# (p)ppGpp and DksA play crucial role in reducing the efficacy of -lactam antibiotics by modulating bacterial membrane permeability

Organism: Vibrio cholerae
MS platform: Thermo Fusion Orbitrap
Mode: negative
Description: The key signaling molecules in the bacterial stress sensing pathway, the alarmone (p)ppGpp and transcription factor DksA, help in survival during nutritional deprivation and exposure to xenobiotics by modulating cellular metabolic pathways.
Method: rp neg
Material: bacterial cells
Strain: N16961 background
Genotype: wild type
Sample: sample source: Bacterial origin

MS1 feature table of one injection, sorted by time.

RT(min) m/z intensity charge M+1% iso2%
10.92 403.0207 6.0e3 - - -
10.92 314.9881 6.0e3 - - -
10.92 575.0144 5.4e3 - - -
10.92 622.9952 5.3e3 - - -
10.92 236.9957 5.3e3 - - -
10.92 433.0482 5.2e3 - - -
10.92 701.0234 5.2e3 - - -
10.95 257.2124 1.3e4 - - -
10.95 382.9949 8.3e3 - - -
10.95 565.0112 7.5e3 - - -
10.95 702.4721 7.5e3 - - -
10.95 416.9990 7.3e3 - - -
10.95 90.9955 7.3e3 - - -
10.95 152.9968 7.2e3 - - -
10.95 142.9924 7.1e3 - - -
10.95 133.0080 6.6e3 - - -
10.95 527.0147 5.8e3 - - -
10.95 627.0280 5.4e3 - - -
10.95 171.0662 5.2e3 - - -
10.95 375.0066 5.1e3 - - -
10.95 306.9827 4.8e3 - - -
10.95 260.9968 4.7e3 - - -
10.98 725.4726 2.7e4 1 29 -
10.98 700.4920 1.8e4 1 54 -
10.98 747.4554 9.3e3 - - -
10.98 356.9792 8.0e3 - - -
10.98 92.0076 7.3e3 - - -
10.98 389.2101 5.3e3 - - -
10.98 533.0230 5.2e3 - - -
10.98 577.0315 5.2e3 - - -
10.98 266.9900 5.0e3 - - -
11.01 798.4523 3.2e4 1 48 28
11.01 720.4375 1.9e4 1 41 -
11.01 792.4349 1.6e4 - - -
11.01 776.4577 9.4e3 - - -
11.01 399.0091 5.4e3 - - -
11.01 157.0505 5.2e3 - - -
11.01 762.4022 4.7e3 - - -
11.04 529.3053 2.2e4 - - -
11.04 540.3309 1.8e4 - - -
